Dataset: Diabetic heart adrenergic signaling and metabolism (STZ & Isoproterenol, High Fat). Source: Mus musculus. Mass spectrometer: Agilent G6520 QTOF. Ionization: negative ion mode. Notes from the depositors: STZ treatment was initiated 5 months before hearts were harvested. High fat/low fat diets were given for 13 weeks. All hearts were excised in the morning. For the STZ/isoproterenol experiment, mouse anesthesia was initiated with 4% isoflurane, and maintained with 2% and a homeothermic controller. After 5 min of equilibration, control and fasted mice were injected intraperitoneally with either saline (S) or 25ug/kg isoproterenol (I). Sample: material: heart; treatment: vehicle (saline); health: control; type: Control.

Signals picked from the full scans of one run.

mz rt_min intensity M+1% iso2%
368.097 4.00 3.3e3 - -
286.259 4.00 2.7e3 - -
481.268 4.00 2.2e3 - -
342.200 4.00 1.8e3 - -
748.501 4.00 1.1e3 - -
585.464 4.02 3.9e3 40 -
369.103 4.02 2.7e3 - -
345.234 4.02 2.6e3 - -
795.496 4.02 2.6e3 - -
318.994 4.02 1.6e3 - -
552.254 4.02 1.6e3 - -
420.292 4.02 1.6e3 - -
216.026 4.03 4.2e3 - -
464.308 4.03 1.5e3 - -
587.477 4.03 1.4e3 - -
788.513 4.05 3.8e3 55 -
821.503 4.05 2.9e3 - -
289.204 4.05 2.8e3 - -
802.538 4.05 2.0e3 - -
1072.759 4.05 1.6e3 - -
261.211 4.07 3.1e3 - -
379.229 4.07 3.1e3 - -
822.525 4.07 2.4e3 - -
161.037 4.07 2.4e3 - -
378.220 4.07 2.0e3 - -
778.504 4.07 1.5e3 - -
716.496 4.07 1.4e3 - -
318.209 4.07 1.4e3 - -
311.159 4.07 1.2e3 - -
463.307 4.08 3.5e3 - -
491.291 4.08 1.7e3 - -
492.317 4.08 1.3e3 - -
599.422 4.08 1.3e3 - -
493.304 4.08 1.1e3 - -
271.228 4.10 4.2e3 - -
1087.778 4.10 3.0e3 67 -
682.568 4.10 3.0e3 - -
745.475 4.10 2.4e3 - -
1070.754 4.10 2.3e3 87 -
597.407 4.10 1.6e3 - -
1066.817 4.10 1.6e3 81 96
418.278 4.12 3.6e3 - -
846.525 4.12 1.7e3 - -
827.492 4.12 1.5e3 - -
685.372 4.12 1.4e3 - -
762.502 4.12 1.4e3 - -
717.460 4.12 1.4e3 - -
632.468 4.13 2.6e3 - -
924.464 4.13 1.9e3 - -
1066.805 4.13 1.9e3 66 -
592.343 4.13 1.9e3 67 -
333.199 4.13 1.7e3 - -
443.115 4.13 1.5e3 - -
640.521 4.13 1.4e3 - -
1106.744 4.15 2.6e3 66 -
1058.745 4.15 2.1e3 60 -
848.502 4.15 1.7e3 - -
1034.745 4.15 1.6e3 73 -
800.518 4.15 1.4e3 - -
273.176 4.17 2.1e3 - -
804.516 4.17 2.0e3 - -
834.486 4.17 1.5e3 - -
1198.182 4.17 1.5e3 - -
746.478 4.17 1.4e3 - -
824.507 4.17 1.2e3 - -
743.460 4.18 4.2e3 - -
1082.744 4.18 3.3e3 69 -
352.208 4.18 2.4e3 - -
826.494 4.18 2.3e3 - -
457.266 4.18 2.2e3 - -
555.420 4.18 1.5e3 - -
923.468 4.18 1.1e3 - -
750.513 4.18 9.2e2 - -
945.603 4.20 4.2e3 - -
294.198 4.20 2.3e3 - -
433.265 4.20 2.2e3 - -
533.437 4.20 1.7e3 - -
1036.758 4.20 1.4e3 - -
101.019 4.20 1.2e3 - -
869.520 4.20 1.0e3 - -
797.506 4.20 8.3e2 - -
852.516 4.22 1.7e3 - -
901.548 4.22 1.5e3 - -
357.193 4.22 1.1e3 - -
844.518 4.22 1.1e3 - -
1174.183 4.23 3.4e3 35 -
467.298 4.23 2.5e3 43 -
349.197 4.23 1.9e3 - -
850.522 4.23 1.8e3 - -
537.298 4.23 1.5e3 - -
661.373 4.23 1.5e3 60 -
130.183 4.23 1.1e3 - -
829.514 4.23 9.2e2 - -
836.512 4.23 8.7e2 - -
239.118 4.25 2.7e3 23 -
946.604 4.25 2.5e3 54 -
174.017 4.25 2.0e3 - -
71.010 4.25 1.4e3 - -
195.130 4.25 1.4e3 - -
289.057 4.25 1.3e3 - -
205.185 4.25 1.1e3 - -
925.470 4.25 1.0e3 - -
322.033 4.27 2.6e3 - -
347.242 4.27 1.6e3 - -
335.207 4.27 1.3e3 - -
243.050 4.27 9.7e2 - -
465.286 4.27 8.1e2 - -
271.104 4.28 4.1e3 25 -
535.285 4.28 2.8e3 45 -
143.028 4.28 2.1e3 - -
525.273 4.28 9.9e2 - -
872.535 4.28 8.3e2 - -
271.215 4.30 4.0e3 25 -
557.268 4.30 3.2e3 30 -
156.056 4.30 2.2e3 - -
138.013 4.30 1.3e3 - -
291.184 4.30 9.7e2 - -
210.064 4.30 8.6e2 - -
1172.169 4.30 8.3e2 - -
240.192 4.32 2.1e3 - -
876.542 4.32 1.5e3 43 -
219.032 4.32 1.0e3 - -
248.962 4.32 8.2e2 - -
383.265 4.33 1.7e3 - -
357.260 4.33 8.9e2 - -
208.063 4.33 8.6e2 - -
422.213 4.33 8.5e2 - -
1148.169 4.35 1.3e3 - -
573.380 4.35 1.2e3 - -
323.226 4.35 1.1e3 - -
291.178 4.35 8.9e2 - -
243.054 4.35 8.3e2 - -
198.065 4.37 2.6e3 - -
235.159 4.37 2.1e3 - -
533.269 4.37 2.1e3 29 -
283.019 4.37 1.6e3 - -
176.032 4.37 1.5e3 - -
373.189 4.37 8.8e2 - -
567.230 4.37 8.5e2 - -
166.021 4.38 4.2e3 - -
255.122 4.38 3.4e3 - -
531.255 4.38 2.3e3 25 -
313.218 4.38 1.2e3 - -
805.506 4.38 8.4e2 - -
601.210 4.38 8.4e2 - -
59.010 4.40 4.4e3 - -
233.143 4.40 2.4e3 26 -
777.487 4.40 2.4e3 - -
124.001 4.40 1.2e3 - -
343.109 4.40 1.2e3 - -
439.271 4.40 9.4e2 - -
609.354 4.42 1.3e3 - -
289.050 4.42 1.2e3 - -
567.225 4.42 1.1e3 - -
897.599 4.42 1.0e3 - -
285.088 4.43 2.9e3 - -
211.070 4.43 2.3e3 - -
821.510 4.43 9.7e2 - -
635.189 4.43 8.6e2 - -
268.191 4.45 3.1e3 - -
599.211 4.45 2.6e3 - -
109.023 4.45 2.4e3 - -
271.096 4.45 1.8e3 - -
407.142 4.45 1.8e3 - -
343.106 4.45 1.1e3 - -
322.232 4.45 1.1e3 - -
189.153 4.45 9.9e2 - -
711.919 4.45 9.3e2 - -
128.061 4.45 8.9e2 - -
525.263 4.45 8.8e2 - -
171.093 4.45 8.2e2 - -
359.107 4.45 8.1e2 - -
602.462 4.47 1.3e3 - -
557.336 4.47 1.3e3 - -
147.989 4.47 1.0e3 - -
959.594 4.48 3.6e3 53 -
1037.042 4.48 2.0e3 - -
311.127 4.48 1.8e3 - -
176.034 4.48 1.3e3 - -
120.032 4.48 1.0e3 - -
360.211 4.48 9.3e2 - -
92.923 4.48 8.2e2 - -
359.209 4.50 3.9e3 26 -
406.143 4.50 3.6e3 - -
311.120 4.50 2.2e3 - -
640.520 4.50 9.8e2 - -
211.160 4.52 2.1e3 - -
465.128 4.52 1.5e3 - -
130.157 4.52 1.3e3 - -
203.984 4.52 8.8e2 - -
360.993 4.52 8.2e2 - -
469.315 4.52 8.1e2 - -
299.189 4.53 3.1e3 29 -
229.137 4.53 1.4e3 - -
157.115 4.53 9.8e2 - -
541.216 4.55 8.0e2 - -
409.289 4.57 2.0e3 - -
465.135 4.57 1.8e3 - -
265.169 4.57 1.7e3 - -
706.610 4.57 1.0e3 - -
